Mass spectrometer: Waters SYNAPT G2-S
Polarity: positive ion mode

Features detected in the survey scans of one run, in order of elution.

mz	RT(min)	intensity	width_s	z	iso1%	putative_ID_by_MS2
721.5035	1.20	3.3e5	13	1	45
663.4510	1.20	2.6e5	13	1	41	Tris(2,4-di-tert-butylphenyl)phosphate, C42H63O4P [M+H]+
701.4064	1.20	9.5e4	17	1	40
607.3879	1.20	3.3e4	13	1	39
327.0772	1.20	4.3e3	20	-	-
525.1773	1.26	2.6e4	20	-	-
430.2414	1.26	1.2e4	21	-	-
399.2450	1.26	6.9e3	17	-	-
343.0732	1.26	3.7e3	17	-	-
371.1028	1.26	2.3e3	17	-	-
457.2691	1.26	1.9e3	54	1	30
133.0638	1.26	1.6e3	33	-	-
611.3529	1.34	5.0e3	21	-	-
523.2986	1.34	4.2e3	17	-	-
489.3158	1.34	3.7e3	17	-	-
533.3415	1.34	3.5e3	25	-	-
445.2910	1.34	2.7e3	13	-	-
102.0916	1.34	2.6e3	17	-	-
547.3589	1.34	2.6e3	12	-	-
503.3323	1.34	2.4e3	22	-	-
577.3681	1.34	1.9e3	29	-	-
401.2638	1.34	1.9e3	17	-	-
517.3487	1.34	1.6e3	29	-	-
665.4207	1.40	3.0e3	29	-	-
655.3767	1.40	2.7e3	22	-	-
621.3946	1.40	2.5e3	25	-	-
709.4459	1.40	2.4e3	33	-	-
679.4378	1.40	1.7e3	33	-	-
737.4774	1.40	1.5e3	17	-	-
457.1235	1.48	8.4e3	12	-	-
214.2524	1.54	1.5e3	58	-	-
272.2941	1.60	3.2e3	16	-	-
306.3062	1.60	2.6e3	20	-	-
284.3305	1.68	2.0e4	17	1	23
286.3097	1.68	6.4e3	20	-	-
258.2784	1.74	3.9e4	17	-	-
240.2316	1.82	5.9e4	20	-	-
381.2499	1.82	4.6e4	17	-	-
230.2474	1.82	4.4e4	17	1	18
226.1796	1.82	3.7e4	17	-	-
209.1532	1.82	2.8e4	12	-	-
268.2628	1.82	1.8e4	20	-	-
409.2805	1.82	1.6e4	25	-	-
365.1550	1.82	1.3e4	17	-	-
409.1815	1.82	1.3e4	12	-	-
321.1300	1.82	1.2e4	17	-	-
453.2076	1.82	1.1e4	12	-	-
217.1041	1.82	9.7e3	17	-	-
497.2339	1.82	9.5e3	17	-	-
277.1038	1.82	9.0e3	12	-	-
541.2590	1.82	7.0e3	17	-	-
233.0778	1.82	5.8e3	29	-	-
261.1298	1.82	4.8e3	29	-	-
324.3243	1.82	4.6e3	24	-	-
349.1819	1.82	2.9e3	29	-	-
308.1847	1.82	2.6e3	25	-	-
395.1669	1.82	2.5e3	12	-	-
472.3505	1.82	2.4e3	17	1	34
202.1792	1.82	1.9e3	13	-	-
750.5613	1.88	2.6e3	20	1	36
256.9637	1.88	2.6e3	17	-	-
284.1358	1.88	2.2e3	20	-	-
309.2165	1.88	2.1e3	32	-	-
247.1834	1.88	1.8e3	24	-	-
171.1490	1.88	1.5e3	20	-	-
836.2328	2.02	2.3e3	137	-	-
817.6728	2.02	1.5e3	45	-	-
831.6823	2.44	1.7e3	131	-	-
781.1513	2.50	1.6e3	61	1	45
750.5598	2.64	2.2e3	45	1	55
409.1817	2.98	2.9e3	274	-	-
611.1816	3.04	6.3e3	183	-	-
613.1793	3.04	2.1e3	123	-	-
706.1285	3.18	1.6e3	138	-	-
843.6701	3.18	1.5e3	89	1	53
612.1799	3.31	5.1e3	167	-	-
112.8957	3.40	5.3e3	148	-	-
705.1355	3.45	1.9e3	33	-	-
610.1810	3.79	1.1e4	168	-	-
536.1625	3.79	3.5e3	175	1	51
277.1039	3.79	2.5e3	315	-	-
686.1982	3.87	8.8e3	220	-	-
114.8932	3.87	2.9e3	148	-	-
781.1456	3.87	2.0e3	143	-	-
181.1698	3.93	2.6e3	269	-	-
705.1277	3.93	2.2e3	94	-	-
321.1299	3.99	3.0e3	299	-	-
139.9147	3.99	2.1e3	143	-	-
551.6293	4.07	1.8e3	121	1	28
453.2074	4.27	2.0e3	212	-	-
233.0776	4.35	2.1e3	220	-	-
497.2335	4.35	1.5e3	185	-	-
365.1559	4.41	3.1e3	282	-	-
348.3245	4.41	1.7e3	367	-	-
226.1797	4.83	4.8e3	220	-	-
375.3462	5.36	3.0e3	37	1	40
551.3064	5.84	3.9e3	29	1	41
613.2274	5.84	2.9e3	32	1	39
360.1739	6.25	4.9e3	52	1	21
361.3309	6.25	3.8e3	29	1	23
750.5578	6.25	2.8e3	17	1	36
845.7010	6.37	1.5e3	54	-	-
222.1693	6.73	1.8e3	86	-	-
111.0916	6.98	4.4e3	29	-	-
217.1044	6.98	4.2e3	49	1	12
409.2802	6.98	3.9e3	188	1	26
170.1291	6.98	3.3e3	25	-	-
817.6624	6.98	2.9e3	49	1	40
200.1757	6.98	2.6e3	49	-	-
129.1022	6.98	2.2e3	49	-	-
687.1982	6.98	2.1e3	110	-	-
162.1122	7.07	2.0e4	29	1	8
381.2499	7.07	8.8e3	188	1	24
284.1361	7.07	4.8e3	46	-	-
843.6786	7.07	3.3e3	46	-	-
815.6465	7.07	2.6e3	49	1	51
103.0390	7.07	2.5e3	20	-	-
845.6929	7.07	2.1e3	184	-	-
322.2110	7.07	1.9e3	54	-	-
465.3429	7.07	1.8e3	66	-	-
818.6661	7.07	1.8e3	50	-	-
803.6488	7.07	1.7e3	46	1	53
437.3117	7.07	1.7e3	187	-	-
178.1436	7.12	4.4e3	66	1	14
252.1701	7.12	2.7e3	46	-	-
829.6645	7.12	2.4e3	46	-	-
781.1455	7.12	1.5e3	46	-	-
287.2432	7.21	2.6e3	46	-	-
332.1734	7.21	2.0e3	25	-	-
841.6608	7.21	1.9e3	54	1	75
282.0511	7.21	1.6e3	37	-	-
503.1048	7.21	1.5e3	46	-	-
100.0757	7.21	1.5e3	41	-	-
169.1333	7.27	6.3e3	103	-	-
429.0867	7.27	3.2e3	41	1	42
224.1278	7.27	2.7e3	46	-	-
831.6768	7.27	2.5e3	66	-	-
347.3149	7.27	2.4e3	41	-	-
330.1568	7.33	2.7e4	25	1	19
292.2012	7.33	2.5e4	25	1	17
275.1746	7.33	9.6e3	25	-	-
204.1018	7.33	4.3e3	25	-	-
314.1827	7.33	3.6e3	25	-	-
156.0420	7.33	3.2e3	46	-	-
243.1698	7.33	2.6e3	46	-	-
375.2167	7.33	2.0e3	46	-	-
842.6718	7.33	1.8e3	44	1	79
731.1310	7.33	1.7e3	46	1	52
266.1960	7.33	1.7e3	25	-	-
272.1971	7.33	1.6e3	66	-	-
789.6320	7.33	1.6e3	57	1	61
164.1277	7.33	1.5e3	46	-	-
136.0617	7.33	1.5e3	46	-	-
246.1806	7.41	1.1e4	41	1	18
308.2171	7.41	7.2e3	41	-	-
298.1860	7.41	4.1e3	37	-	-
341.0164	7.41	3.1e3	41	-	-
429.2379	7.41	3.0e3	46	1	30
701.4032	7.41	3.0e3	41	1	48
112.1119	7.41	2.6e3	46	-	-
129.1386	7.41	2.4e3	46	-	-
290.2064	7.41	2.3e3	66	-	-
189.1341	7.41	1.9e3	34	-	-
271.2009	7.41	1.7e3	37	-	-
803.6387	7.41	1.6e3	24	-	-
221.1284	7.41	1.6e3	16	-	-
357.2483	7.47	6.1e4	29	1	17
832.2367	7.47	2.5e4	46	1	83
355.0688	7.47	6.8e3	46	1	29
194.1536	7.47	6.6e3	41	-	-
281.0504	7.47	4.9e3	46	-	-
139.0505	7.47	4.8e3	13	-	-
209.1536	7.47	3.7e3	41	-	-
239.1133	7.47	3.2e3	41	1	19
226.1435	7.47	2.8e3	46	-	-
151.6258	7.47	2.7e3	17	-	-
408.2325	7.47	2.6e3	29	-	-
309.2178	7.47	2.6e3	46	1	19
121.0398	7.47	2.4e3	34	-	-
375.2216	7.47	2.3e3	29	-	-
415.0350	7.47	2.2e3	46	-	-
204.1132	7.47	2.0e3	41	-	-
229.1542	7.47	1.6e3	34	-	-
179.1281	7.47	1.5e3	34	-	-
222.1695	7.61	6.6e3	15	-	-
176.1278	7.61	3.6e3	32	-	-
104.1070	7.61	2.8e3	25	-	-
721.5034	7.69	5.4e3	44	-	-
395.2035	7.88	1.4e4	33	1	17
118.0862	7.94	9.0e3	321	1	9
256.9641	7.94	2.3e3	40	-	-
722.5062	7.94	2.2e3	52	-	-
134.1175	8.02	1.2e4	40	1	8
176.8750	8.02	5.7e3	138	-	-
190.1436	8.02	3.5e3	54	-	-
120.1017	8.02	1.6e3	33	-	-
160.9011	8.08	3.9e3	160	-	-
369.1759	8.08	3.0e3	33	1	23
751.2301	8.16	1.7e3	37	-	-
164.1274	8.22	1.7e3	52	-	-
357.2485	8.28	5.8e4	45	1	18
171.1491	8.36	2.0e5	32	1	9
188.1757	8.36	1.9e5	32	1	9
100.0758	8.36	9.5e4	32	1	5
117.1023	8.36	1.8e4	41	1	7
170.1650	8.36	3.2e3	45	1	16
191.1392	8.36	2.2e3	37	-	-
428.2849	8.36	2.1e3	32	1	26
139.0504	8.42	2.3e3	25	-	-
229.1542	8.42	1.6e3	45	-	-
188.1394	8.50	4.5e3	66	-	-
571.8348	8.50	3.6e3	42	2	81
442.7449	8.50	2.4e3	75	2	64
455.2842	8.50	2.1e3	29	2	50
258.1332	8.56	1.6e3	46	-	-
270.1334	8.56	1.5e3	20	-	-
429.2372	8.64	1.6e3	145	-	-
252.1219	8.64	1.5e3	32	-	-
514.5288	8.64	1.5e3	25	-	-
832.2369	8.70	2.4e4	224	-	-
834.2361	8.70	1.6e4	224	1	53
164.0916	8.70	2.1e3	37	-	-
837.2320	8.70	1.8e3	226	-	-
357.0663	8.76	1.6e3	112	1	30
663.4502	8.84	3.2e3	283	-	-
408.2321	8.84	2.3e3	166	1	30
297.2164	8.84	2.0e3	179	-	-
182.0919	8.84	1.9e3	42	-	-
503.1050	8.84	1.7e3	112	-	-
833.2377	8.90	1.9e4	212	-	-
761.2165	8.90	6.8e3	140	1	52
260.1959	8.90	3.1e3	41	-	-
354.2013	8.90	2.8e3	37	1	26
148.0968	8.90	1.7e3	86	-	-
282.0507	8.90	1.6e3	157	-	-
224.1278	8.98	3.6e3	115	-	-
356.0694	8.98	2.4e3	145	-	-
209.1657	8.98	1.5e3	95	-	-
308.1848	9.04	2.8e3	307	-	-
226.1435	9.04	1.9e3	133	-	-
429.2433	9.04	1.5e3	32	-	-
429.0869	9.12	2.8e3	200	-	-
843.6719	9.12	1.5e3	37	-	-
149.0234	9.12	1.5e3	186	-	-
194.1537	9.18	5.4e3	200	-	-
194.1173	9.18	4.1e3	103	1	23
349.1597	9.18	2.5e3	37	-	-
427.2516	9.18	1.5e3	99	2	39
758.2180	9.24	2.4e4	304	1	72
836.2336	9.24	4.3e3	133	-	-
327.1995	9.24	1.5e3	241	-	-
187.1439	9.32	2.9e3	99	-	-
407.2038	9.32	1.7e3	54	-	-
430.0875	9.32	1.5e3	191	-	-
369.2482	9.38	4.1e4	75	1	20
341.0167	9.38	3.2e3	212	-	-
185.1282	9.38	2.2e3	87	2	20
415.0348	9.38	1.9e3	195	-	-
536.3146	9.38	1.9e3	41	-	-
228.1577	9.38	1.7e3	33	-	-
760.2170	9.46	1.4e4	262	-	-
175.1187	9.52	1.0e4	51	-	-
376.1698	9.60	6.3e3	33	1	19
158.0923	9.60	1.8e3	46	-	-
116.0705	9.60	1.7e3	116	-	-
815.6464	9.60	1.6e3	58	-	-
246.1807	9.66	5.4e3	136	-	-
687.1984	9.66	3.2e3	209	-	-
385.1271	9.66	3.0e3	33	1	24
611.1817	9.66	2.2e3	284	-	-
664.4538	9.66	1.7e3	167	-	-
381.0780	9.72	1.5e4	29	-	-
226.1797	9.72	5.1e3	195	-	-
365.1042	9.72	4.9e3	29	-	-
321.0577	9.72	1.8e3	21	-	-
383.0768	9.72	1.5e3	21	-	-
192.1228	9.80	4.2e3	112	-	-
390.1855	9.86	8.4e3	33	1	24
173.1282	9.86	2.4e3	104	-	-
333.0849	9.86	2.4e3	17	-	-
323.1945	9.86	2.1e3	96	-	-
612.1800	9.86	1.7e3	178	-	-
296.0650	9.94	6.4e4	24	1	9
104.1070	9.94	2.6e4	21	1	5
258.1095	9.94	2.5e4	21	1	9	C8H21NO6P+
304.1748	9.94	1.1e4	17	-	-
236.9918	9.94	1.1e4	24	-	-
280.0935	9.94	8.3e3	46	1	10
474.7511	9.94	5.6e3	25	2	58
281.0502	9.94	4.4e3	248	-	-
221.0179	9.94	2.6e3	21	-	-
610.1808	10.00	3.6e3	309	-	-
653.3536	10.00	1.6e3	38	-	-
279.6851	10.09	1.7e4	51	2	38
652.8599	10.09	1.6e3	26	-	-
434.7391	10.21	3.0e3	58	2	40
588.1868	10.29	6.1e3	17	-	-
290.1587	10.35	8.6e3	17	-	-
375.0969	10.35	1.6e3	116	-	-
511.2958	10.43	8.1e3	29	2	61
530.2735	10.43	4.0e3	26	2	53
522.2870	10.43	2.1e3	29	2	40
423.0880	10.43	1.8e3	33	-	-
252.1697	10.43	1.6e3	51	-	-
262.1282	10.49	3.1e3	29	-	-
751.2287	10.49	2.0e3	79	-	-
133.0857	10.49	1.6e3	262	-	-
276.1435	10.57	1.6e4	16	-	-
314.1703	10.57	1.6e3	38	-	-
236.1489	10.63	2.0e3	84	-	-
565.1356	10.77	8.6e3	16	-	-
189.1343	10.77	6.3e3	45	-	-
144.1383	10.77	3.8e3	58	-	-
144.1129	10.77	2.2e3	41	-	-
141.1387	10.77	1.6e3	38	-	-
138.0550	10.83	3.6e4	17	-	-
306.1536	10.83	1.6e4	13	-	-
240.2317	10.83	1.2e4	238	1	18
273.1074	10.83	1.1e4	17	-	-
258.1095	10.83	1.1e4	17	-	-
291.1178	10.83	9.1e3	17	-	-
225.0866	10.83	6.4e3	17	-	-
268.2628	10.83	5.9e3	167	1	21
309.1281	10.83	5.2e3	17	1	26
126.0551	10.83	4.8e3	24	-	-
208.0598	10.83	4.5e3	22	-	-
247.0933	10.83	3.8e3	21	-	-
310.2008	10.83	3.8e3	22	-	-
297.1438	10.83	3.4e3	194	-	-
519.3099	10.83	3.1e3	55	2	45
343.2944	10.83	2.8e3	50	-	-
786.5973	10.83	2.0e3	22	-	-
150.1123	10.83	2.0e3	304	-	-
179.0482	10.83	1.8e3	29	-	-
324.3251	10.83	1.7e3	254	-	-
340.5402	10.83	1.6e3	29	3	52
145.0971	10.83	1.5e3	84	-	-
292.1016	10.92	1.5e4	21	-	-
184.0733	10.92	9.2e3	17	-	-
274.0916	10.92	4.9e3	12	-	-
282.1076	10.92	3.6e3	34	-	-
226.0703	10.92	3.5e3	12	-	-
308.0903	10.92	3.3e3	17	-	-
234.0968	10.92	3.1e3	29	-	-
130.0498	10.92	3.1e3	21	-	-
216.0865	10.92	2.3e3	26	-	-
296.2938	10.92	2.1e3	217	-	-
166.1071	10.92	2.1e3	271	-	-
437.2588	10.98	4.3e3	21	-	-
209.1536	10.98	3.9e3	188	-	-
110.0712	10.98	3.0e3	104	-	-
512.7685	10.98	2.7e3	84	2	58
156.0766	10.98	2.2e3	53	-	-
247.0471	10.98	2.0e3	29	-	-
250.1283	10.98	1.8e3	24	-	-
189.1595	11.06	1.1e5	62	1	10
261.1440	11.06	6.5e4	12	-	-
550.1247	11.06	2.5e4	12	-	-
426.0456	11.06	3.3e3	21	-	-
425.2048	11.06	2.6e3	34	3	71
385.1699	11.06	2.5e3	38	-	-
215.1387	11.06	2.3e3	12	-	-
348.0692	11.12	9.9e4	17	1	11
136.0618	11.12	4.4e4	17	1	6	C5H6N5+
363.0880	11.12	3.5e4	12	-	-
543.1291	11.12	4.3e3	21	-	-
356.0838	11.12	3.5e3	29	-	-
509.1716	11.12	1.8e3	24	-	-
471.2162	11.12	1.8e3	46	-	-
706.3797	11.12	1.5e3	24	-	-
180.0877	11.18	3.1e3	24	-	-
319.1597	11.18	1.9e3	75	-	-
637.3044	11.18	1.7e3	29	-	-
175.1441	11.26	4.1e3	50	-	-
696.3608	11.26	2.3e3	33	-	-
380.0941	11.32	5.7e4	22	1	13
364.1200	11.32	1.2e4	17	-	-
399.1858	11.46	6.2e3	33	1	25
234.1285	11.46	6.0e3	38	2	23
242.6413	11.55	5.0e4	33	2	28
185.1282	11.55	7.7e3	43	2	20
137.0458	11.55	5.4e3	24	-	-
240.1702	11.55	4.0e3	43	-	-
306.2162	11.55	3.3e3	34	-	-
356.1900	11.55	2.8e3	29	-	-
233.6358	11.55	2.7e3	29	-	-
134.0446	11.55	2.4e3	33	-	-
334.2120	11.55	2.3e3	33	-	-
414.7543	11.55	2.0e3	42	-	-
251.1648	11.55	1.9e3	55	-	-
750.3860	11.55	1.8e3	33	-	-
176.1240	11.55	1.7e3	42	-	-
197.6440	11.55	1.7e3	26	-	-
785.3727	11.55	1.6e3	88	-	-
381.2502	11.55	1.5e3	45	-	-
381.0785	11.55	1.5e3	21	-	-
484.2743	11.61	1.0e5	29	1	24
130.0862	11.61	7.5e4	38	1	6
308.2171	11.61	5.0e3	105	-	-
351.2377	11.61	5.0e3	33	-	-
